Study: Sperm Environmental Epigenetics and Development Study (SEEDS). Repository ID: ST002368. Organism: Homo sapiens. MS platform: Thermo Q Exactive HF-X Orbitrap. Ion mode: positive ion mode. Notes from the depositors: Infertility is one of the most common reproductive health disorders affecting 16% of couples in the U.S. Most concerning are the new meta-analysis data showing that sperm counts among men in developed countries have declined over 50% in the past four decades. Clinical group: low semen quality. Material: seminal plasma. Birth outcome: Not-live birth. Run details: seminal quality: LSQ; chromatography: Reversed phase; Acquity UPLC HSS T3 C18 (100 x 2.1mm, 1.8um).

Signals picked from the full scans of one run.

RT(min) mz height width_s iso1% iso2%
3.76 232.1314 4.1e6 7 - -
3.76 231.9326 4.0e6 7 - -
3.76 232.0892 3.2e6 7 - -
3.76 195.0629 2.8e6 6 - -
3.76 584.5976 2.7e6 5 75 -
3.76 86.0318 2.3e6 7 - -
3.76 394.3886 1.7e6 5 - -
3.76 187.1443 8.2e5 10 - -
3.76 71.0489 7.4e5 4 - -
3.76 103.0754 7.1e5 11 - -
3.76 157.9780 5.8e5 233 - -
3.76 239.0761 4.5e5 52 - -
3.76 141.1275 4.5e5 228 - -
3.76 128.0456 3.9e5 55 - -
3.76 151.9723 3.5e5 49 - -
3.78 492.2327 1.7e7 5 66 -
3.78 136.0758 1.1e7 4 - -
3.78 182.0813 8.0e6 5 - -
3.78 328.1390 7.8e6 10 15 -
3.78 123.0442 6.4e6 5 - -
3.78 655.9749 6.0e6 5 101 -
3.78 310.1284 5.3e6 7 27 -
3.78 165.0547 5.1e6 4 - -
3.78 333.1056 3.9e6 8 - -
3.78 91.0543 3.3e6 5 - -
3.78 95.0492 1.9e6 5 - -
3.78 137.0598 4.9e5 10 - -
3.80 141.0523 1.3e6 8 - -
3.80 100.0839 3.8e5 144 - -
3.82 250.0762 1.6e7 5 24 -
3.82 263.0921 1.3e7 7 7 -
3.82 111.0109 1.0e7 5 - -
3.82 149.0266 1.0e7 5 - -
3.82 311.0469 9.5e6 5 - -
3.82 281.0137 9.5e6 5 - -
3.82 159.0473 9.5e6 5 - -
3.82 246.0681 7.9e6 4 - -
3.82 125.0266 6.5e6 5 - -
3.82 133.0317 6.1e6 5 - -
3.82 192.0731 5.3e6 5 - -
3.82 163.0422 4.6e6 5 - -
3.82 265.0414 4.5e6 5 - -
3.82 280.0059 3.3e6 5 - -
3.82 173.0630 2.7e6 5 - -
3.82 95.0160 1.9e6 5 - -
3.82 135.0109 1.8e6 5 - -
3.82 265.0502 1.7e6 5 - -
3.82 253.0479 1.7e6 4 - -
3.82 327.0193 1.6e6 4 - -
3.82 161.0630 1.6e6 4 - -
3.82 154.0500 1.5e6 4 - -
3.82 109.0317 1.5e6 5 - -
3.82 181.0528 1.4e6 4 - -
3.82 206.0887 1.4e6 4 - -
3.82 271.0583 1.4e6 6 - -
3.82 312.0322 1.1e6 4 - -
3.82 137.0266 1.0e6 4 - -
3.82 171.0507 1.0e6 6 - -
3.82 238.0789 7.1e5 110 - -
3.82 251.1059 5.4e5 6 - -
3.82 177.0579 4.6e5 14 - -
3.82 316.1325 4.5e5 8 - -
3.82 161.0444 3.6e5 20 - -
3.84 231.0661 6.2e5 7 - -
3.84 309.0572 4.0e5 16 - -
3.87 120.9809 4.5e6 24 - -
3.87 470.4748 2.3e6 4 56 -
3.87 470.7256 2.0e6 4 - -
3.87 422.2497 3.9e5 25 - -
3.87 140.0764 3.5e5 49 - -
3.92 141.0523 3.7e6 4 - -
3.92 152.0707 4.4e5 16 - -
3.94 201.1234 1.1e7 6 - -
3.94 155.0680 7.5e6 4 - -
3.94 113.1074 1.9e6 6 - -
3.94 183.0630 1.7e6 4 - -
3.94 194.1177 1.2e6 6 - -
3.94 124.0395 1.1e6 24 - -
3.94 532.9260 9.3e5 6 69 -
3.97 358.4994 5.5e6 3 - -
3.97 326.6736 1.4e6 7 - -
3.97 289.0852 4.0e5 15 - -
3.99 149.0123 1.7e7 12 - -
3.99 134.9965 1.4e7 10 - -
3.99 335.0976 1.3e7 5 - -
3.99 150.9690 1.2e7 10 - -
3.99 134.1177 8.6e6 126 - -
3.99 162.9915 2.8e6 305 - -
3.99 443.1378 8.3e5 6 - -
3.99 106.0265 6.8e5 49 - -
3.99 149.9721 4.2e5 783 - -
3.99 221.2231 4.0e5 30 - -
4.01 118.1227 1.8e7 76 - -
4.01 171.0629 6.6e6 5 - -
4.01 83.0217 2.8e6 27 - -
4.01 99.0417 1.1e6 67 - -
4.01 365.2759 3.9e5 67 - -
4.04 132.9584 1.6e7 15 - -
4.04 140.0683 4.1e6 39 - -
4.04 166.9850 4.1e6 52 - -
4.04 235.0803 1.7e6 15 - -
4.04 152.0707 5.1e5 11 - -
4.04 144.9922 4.8e5 258 - -
4.04 158.9644 3.7e5 29 - -
4.07 180.0633 7.6e5 8 - -
4.07 158.0814 6.6e5 9 - -
4.07 290.1234 4.0e5 14 - -
4.07 184.0606 3.4e5 23 - -
4.09 535.4224 1.3e7 5 - -
4.09 634.7978 1.5e6 6 50 -
4.09 226.1756 1.1e6 8 - -
4.09 225.5037 7.5e5 9 - -
4.12 149.0123 1.8e7 12 - -
4.12 577.2856 1.4e7 6 - -
4.12 577.0350 1.3e7 6 - -
4.12 196.0030 6.4e6 51 5 -
4.12 741.8640 2.4e6 6 81 -
4.12 277.2199 1.1e6 11 - -
4.12 213.0983 8.5e5 18 - -
4.12 138.9896 3.6e5 58 - -
4.14 132.9584 1.5e7 9 - -
4.17 136.0758 1.2e7 7 10 -
4.17 301.1159 7.2e6 6 - -
4.17 116.0707 6.2e6 7 - -
4.17 91.0543 2.6e6 7 - -
4.17 280.1307 9.3e5 9 - -
4.17 147.0442 5.4e5 6 - -
4.17 86.9528 3.7e5 35 - -
4.19 173.0289 1.4e7 52 - -
4.22 249.0766 6.9e6 6 - -
4.22 627.7179 1.0e6 7 - -
4.22 522.9318 9.7e5 15 - -
4.22 621.9147 5.4e5 12 - -
4.24 120.9809 3.6e6 61 - -
4.24 141.0524 2.8e6 4 - -
4.24 627.3167 1.5e6 12 - -
4.24 627.5173 1.2e6 7 - -
4.24 627.1163 8.5e5 7 - -
4.24 153.0072 7.5e5 156 - -
4.24 522.7647 4.4e5 7 121 -
4.27 173.0289 1.6e7 6 - -
4.29 187.0942 1.3e7 5 - -
4.29 203.0539 2.5e6 5 - -
4.29 185.0422 8.0e5 23 - -
4.32 520.9936 1.1e7 5 - -
4.32 521.2443 6.4e6 5 - -
4.32 194.1177 3.0e6 5 - -
4.32 521.4949 2.8e6 5 - -
4.34 217.1048 1.2e7 6 - -
4.34 342.8611 3.6e6 8 48 -
4.34 429.1223 1.3e6 9 - -
4.34 341.2672 7.5e5 11 - -
4.34 513.7888 6.3e5 8 - -
4.37 84.3811 5.1e6 6 - -
4.37 96.0445 4.0e5 35 - -
4.40 350.1784 1.3e7 7 45 -
4.40 391.5471 1.3e7 7 63 -
4.40 516.7821 1.1e7 7 50 -
4.40 527.7731 7.3e6 7 - -
4.40 355.5022 5.4e6 7 41 -
4.40 463.5723 5.1e6 6 - -
4.40 355.1666 4.6e6 7 - -
4.40 84.4643 2.9e6 7 - -
4.40 586.8176 2.4e6 9 51 -
4.40 84.4651 1.8e6 6 - -
4.40 141.0523 1.8e6 6 - -
4.40 129.0548 1.5e6 6 - -
4.40 111.0442 9.5e5 10 - -
4.40 234.1889 3.4e5 17 - -
4.42 171.0629 9.7e6 6 - -
4.42 84.3808 5.7e6 6 - -
4.42 337.5176 3.2e6 9 - -
4.42 385.5436 2.1e6 7 49 -
4.42 538.7644 1.9e6 6 - -
4.42 337.1942 6.9e5 6 - -
4.42 208.0030 4.2e5 141 - -
4.42 335.1253 3.4e5 61 - -
4.42 100.9321 3.4e5 117 - -
4.45 247.1289 4.0e6 6 - -
4.45 115.0391 4.7e5 24 - -
4.45 197.0062 4.0e5 33 - -
4.47 223.0637 1.1e7 110 - -
4.47 160.0758 6.6e6 7 - -
4.47 91.0543 4.2e6 6 - -
4.47 131.0692 1.2e6 10 - -
4.47 163.0603 4.0e5 41 - -
4.49 229.1543 1.3e7 7 - -
4.49 237.0793 3.9e6 340 - -
4.49 385.2557 1.0e6 13 - -
4.49 169.0472 8.4e5 4 - -
4.49 138.0544 4.3e5 62 - -
4.49 136.1123 3.3e5 16 - -
4.52 157.0837 1.1e7 4 - -
4.52 482.2449 6.9e6 10 53 -
4.52 277.2198 4.7e6 6 33 -
4.52 381.1972 3.6e6 4 - -
4.52 642.6576 3.4e6 7 105 -
4.52 553.4330 2.1e6 7 - -
4.52 482.9971 1.5e6 6 - -
4.52 571.2805 9.5e5 7 - -
4.54 116.0707 9.6e6 4 - -
4.54 482.4955 6.7e6 7 - -
4.54 360.1223 4.0e6 6 - -
4.54 367.1500 1.4e6 9 - -
4.59 219.0541 1.1e7 6 - -
4.59 158.0870 8.9e6 6 - -
4.59 117.0911 1.7e6 6 - -
4.59 135.1017 1.5e6 7 - -
4.59 229.1425 5.3e5 26 - -
4.61 171.0628 4.4e6 6 - -
4.61 229.1470 3.1e6 6 - -
4.61 129.0547 3.1e6 6 - -
4.61 668.3055 3.0e6 9 - -
4.61 124.0395 2.1e6 6 - -
4.61 153.0523 2.0e6 7 - -
4.61 113.0598 8.7e5 23 - -
4.61 154.1309 5.9e5 270 - -
4.61 113.1074 3.8e5 29 - -
4.64 132.9584 1.5e7 7 - -
4.64 134.9965 1.3e7 29 - -
4.64 229.1600 4.3e6 16 13 77
4.64 312.2224 3.9e6 6 - -
4.64 273.1184 1.9e6 12 - -
4.64 229.1633 1.8e6 16 - -
4.64 228.9372 1.3e6 10 - -
4.64 523.2483 1.1e6 9 - -
4.64 284.2094 4.5e5 10 - -
4.64 93.6020 4.3e5 37 - -
4.64 177.9929 3.4e5 25 - -
4.66 229.3709 9.8e5 7 - -
4.66 212.1284 4.4e5 12 - -
4.69 436.2115 4.0e6 4 - -
4.69 479.2842 2.2e6 6 - -
4.69 165.0545 1.7e6 6 - -
4.69 278.2276 1.3e6 9 - -
4.69 457.3021 1.3e6 6 - -
4.69 233.1933 1.2e6 6 - -
4.69 137.0598 8.6e5 7 - -
4.69 95.0492 7.2e5 7 - -
4.69 70.0653 6.9e5 13 - -
4.69 121.0649 3.4e5 52 - -
4.71 86.0964 1.7e7 9 5 -
4.71 305.6450 4.1e6 4 - -
4.71 526.7453 6.1e5 6 - -
4.71 141.0526 5.1e5 13 - -
4.71 178.1339 4.9e5 6 - -
4.71 501.2661 4.1e5 7 - -
4.71 106.9639 4.1e5 51 - -
4.74 132.9584 1.5e7 16 - -
4.74 269.2222 5.8e6 14 33 -
4.74 230.1521 4.8e6 13 16 11
4.74 229.1494 4.5e6 6 - -
4.74 268.7162 2.2e6 20 - -
4.74 127.0391 2.0e6 16 - -
4.74 277.2197 1.8e6 6 - -
4.74 535.4223 1.6e6 22 - -
4.74 537.4381 1.4e6 14 34 -
4.74 229.1440 1.1e6 10 - -
4.74 179.0680 7.3e5 45 - -
4.74 221.6421 6.4e5 7 - -
4.74 229.0901 6.1e5 13 - -
4.74 229.1653 6.0e5 26 - -
4.74 207.0178 5.2e5 246 - -
4.74 152.0708 4.9e5 115 - -
4.74 116.0730 4.9e5 9 - -
4.74 115.0391 4.7e5 85 - -
4.74 97.0285 3.3e5 34 - -
4.76 161.0122 2.6e6 23 - -
4.76 187.0942 2.5e6 10 - -
4.76 181.0836 1.3e6 47 - -
4.76 181.0288 8.7e5 90 - -
4.76 229.1816 6.0e5 13 - -
4.76 211.1441 5.4e5 68 - -
4.76 203.0163 3.7e5 76 - -
4.79 146.0602 4.1e6 4 - -
4.79 516.2673 1.3e6 12 - -
4.79 181.0480 1.0e6 9 - -
4.79 147.1130 4.5e5 34 - -
4.81 289.0852 3.9e6 6 - -
4.81 622.9154 1.5e6 6 - -
4.81 787.5879 6.4e5 9 - -
4.83 376.1715 1.5e7 7 15 -
4.83 522.4667 1.4e7 4 - -
4.83 652.8317 1.1e7 4 109 -
4.83 523.0683 7.8e6 4 - -
4.83 239.0760 4.3e5 143 - -
4.86 653.0822 1.6e7 4 - -
4.86 522.8679 1.4e7 4 - -
4.86 623.1835 8.4e6 4 - -
4.86 155.0680 2.6e6 4 - -
4.86 511.1487 1.6e6 4 - -
4.86 320.0776 1.3e6 4 - -
4.86 536.4258 5.8e5 23 - -
4.88 268.2144 7.0e6 22 5 -
4.88 313.2303 9.9e5 9 - -
4.91 91.0543 9.0e6 6 - -
4.91 96.0444 3.4e5 30 - -
4.93 786.1807 1.4e7 6 - -
4.93 786.3814 1.4e7 6 4 -
4.93 655.3184 1.1e7 4 54 -
4.93 655.4854 1.1e7 6 - -
4.93 786.7823 6.9e6 4 - -
4.93 785.9804 6.3e6 4 49 -
4.93 655.1512 5.3e6 4 23 -
4.93 561.8452 4.4e6 4 - -
4.93 85.0284 4.4e6 4 - -
4.93 114.0915 3.4e6 30 - -
4.95 173.0289 1.8e7 63 - -
4.95 268.1518 7.1e6 6 10 -
4.95 187.0966 6.8e6 6 10 -
4.95 517.2463 5.5e6 7 - -
4.95 102.9703 4.4e6 10 - -
4.95 247.1673 1.9e6 9 - -
4.95 144.1020 1.5e6 6 - -
4.95 209.0785 1.3e6 7 - -
4.95 391.2075 5.1e5 40 - -
4.98 136.0758 2.3e6 6 - -
4.98 229.1494 1.5e6 7 - -
4.98 293.1413 1.5e6 6 - -
4.98 138.9896 3.9e5 72 - -
5.00 829.0015 1.5e7 5 - -
5.00 691.0021 1.5e7 5 - -
5.00 828.1997 1.3e7 5 58 -
5.00 592.1451 1.3e7 5 - -
5.00 690.3338 1.3e7 6 25 -
5.00 592.0019 1.2e7 5 - -
5.00 592.2883 1.0e7 5 - -
5.00 592.4316 5.8e6 5 - -
5.00 591.8586 5.8e6 5 - -
5.00 351.1445 5.8e6 6 - -
5.00 135.1017 1.9e6 6 - -
5.00 631.7991 1.4e6 6 - -
5.00 92.0422 1.0e6 5 - -
5.00 219.0541 8.7e5 7 - -
5.00 129.0541 4.2e5 18 - -
5.02 395.8597 1.6e7 5 63 -
5.02 136.0000 3.7e5 57 - -
5.05 195.0631 4.2e5 36 - -
5.08 584.5045 9.3e6 5 - -
5.08 584.7051 7.3e6 5 - -
5.08 584.3040 6.7e6 5 - -
5.08 584.9056 4.6e6 5 - -
5.08 487.2548 4.6e6 5 - -
5.08 487.0876 3.2e6 5 92 -
5.08 730.3789 2.7e6 5 52 -
5.08 730.1282 2.2e6 5 121 -
5.08 487.5894 1.8e6 5 - -
5.08 231.0661 1.0e6 5 - -
5.10 134.9965 1.4e7 16 - -
5.10 139.0731 1.3e7 36 - -
5.10 166.9850 6.3e6 66 - -
5.10 161.0122 2.5e6 57 - -
5.10 628.3212 6.5e5 6 - -
5.10 197.0061 4.0e5 20 - -
5.13 136.0735 1.6e6 8 - -
5.15 802.9091 8.0e6 6 151 -
5.15 675.3397 2.8e6 8 - -
5.15 675.1393 2.7e6 6 - -
5.15 786.3777 1.8e6 6 - -
5.15 786.5786 1.6e6 6 - -
5.15 562.9511 1.5e6 6 - -
5.15 786.7791 1.4e6 6 - -
5.15 674.9391 1.3e6 5 - -
5.15 786.1772 9.3e5 6 - -
5.15 650.7197 7.5e5 6 - -
5.18 535.6083 1.8e7 6 143 -
5.18 643.3304 1.5e7 6 - -
5.18 803.1596 1.5e7 6 53 -
5.18 491.7698 1.0e7 8 45 -
5.18 261.1309 8.2e6 5 - -
5.18 459.3795 3.7e6 9 - -
5.18 459.5229 2.9e6 6 - -
5.18 487.8933 2.5e6 6 77 -
5.18 459.2362 2.2e6 5 - -
5.18 71.4125 1.7e6 6 - -
5.18 653.5121 1.7e6 6 - -
5.18 808.6553 1.5e6 6 - -
5.18 71.4348 1.5e6 6 - -
5.18 247.7109 1.4e6 5 - -
5.18 653.7132 1.3e6 6 - -
5.18 653.9135 1.1e6 5 - -
5.18 650.5187 1.1e6 6 - -
5.18 502.7608 5.0e5 6 - -
5.21 460.4912 1.5e7 8 - -
5.21 460.7420 7.9e6 5 - -
5.21 130.1592 2.1e6 9 - -
5.21 718.5161 1.7e6 6 105 -
5.21 718.6832 1.4e6 5 71 -
5.21 862.0188 1.1e6 6 - -
5.21 616.1577 1.1e6 6 - -
5.21 616.3012 9.0e5 8 - -
5.21 127.0756 5.0e5 17 - -
5.21 158.0966 4.7e5 28 - -
5.23 132.9584 1.4e7 6 - -
5.23 828.7976 5.8e6 8 - -
5.23 690.8323 4.9e6 8 - -
5.23 828.5974 4.6e6 8 - -
5.23 690.6651 4.1e6 8 96 -
5.23 691.1664 2.4e6 6 - -
5.23 592.2860 2.4e6 6 - -
